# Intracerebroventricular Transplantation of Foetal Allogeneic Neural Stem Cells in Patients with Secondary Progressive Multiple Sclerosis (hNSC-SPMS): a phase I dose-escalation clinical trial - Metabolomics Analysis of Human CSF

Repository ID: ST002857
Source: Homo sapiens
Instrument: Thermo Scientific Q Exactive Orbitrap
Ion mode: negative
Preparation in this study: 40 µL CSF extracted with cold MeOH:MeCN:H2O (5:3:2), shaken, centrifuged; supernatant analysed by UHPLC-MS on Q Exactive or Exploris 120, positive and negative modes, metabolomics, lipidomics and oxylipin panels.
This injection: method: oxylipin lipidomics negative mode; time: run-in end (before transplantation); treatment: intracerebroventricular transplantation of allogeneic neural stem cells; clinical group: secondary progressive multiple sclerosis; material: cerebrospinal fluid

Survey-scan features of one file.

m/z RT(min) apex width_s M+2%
130.0161 5.89 2.4e4 6 -
567.0885 5.90 2.8e5 3 33
654.0868 5.90 1.8e5 5 28
563.1296 5.90 7.9e4 2 -
769.1870 5.90 3.2e4 2 -
713.1474 5.90 3.2e4 1 -
768.1885 5.90 2.3e4 2 -
114.0084 5.90 2.2e4 8 -
127.0388 5.90 2.2e4 6 -
667.1420 5.90 9.8e4 2 -
659.1581 5.90 2.9e4 16 -
728.1118 5.90 2.9e4 1 -
579.1618 5.90 2.6e4 2 -
122.0109 5.90 2.2e4 3 -
727.1099 5.91 3.5e4 6 -
397.3321 5.91 2.5e4 3 -
594.6297 5.92 2.9e4 3 -
591.6099 5.92 2.5e4 2 -
449.3126 5.93 5.0e4 4 -
129.0318 5.93 3.8e4 2 -
425.3637 5.95 3.3e4 2 -
171.1018 5.95 2.2e4 4 -
767.5324 5.96 3.1e4 2 -
491.3595 5.97 6.8e4 6 -
618.4776 5.97 6.0e4 4 -
781.5479 5.97 4.0e4 4 -
795.5636 5.98 3.8e4 3 -
129.0320 5.99 5.1e4 16 -
769.5480 5.99 3.2e4 2 -
157.0272 6.01 2.2e4 19 -
182.0352 6.04 2.5e4 19 -
591.4633 6.05 2.5e4 2 -
146.9376 6.11 2.4e4 4 -
733.1754 6.16 2.1e4 5 -
141.0296 6.22 2.1e4 9 -
184.0874 6.23 2.3e4 28 -
218.1295 6.25 2.3e4 26 -
114.0085 6.35 2.2e4 23 -
182.0719 6.39 2.4e4 17 -
127.0390 6.39 2.2e4 18 -
208.0974 6.39 2.4e4 27 -
233.1293 6.39 2.2e4 9 -
226.1194 6.43 2.2e4 38 -
231.9315 6.45 2.5e4 39 -
163.0696 6.45 2.2e4 8 -
224.0314 6.47 5.3e4 3 -
146.9376 6.48 2.9e4 21 -
202.0730 6.52 2.2e4 10 -
215.0094 6.52 2.1e4 17 -
129.0320 6.54 4.9e4 44 -
155.0897 6.54 2.3e4 34 -
257.1045 6.56 2.3e4 43 -
234.0881 6.69 2.7e4 61 -
463.2341 6.69 2.5e4 58 -
176.0710 6.70 2.2e4 37 -
141.0297 6.77 2.3e4 16 -
229.0728 6.81 2.3e4 16 -
215.0094 6.95 2.2e4 19 -
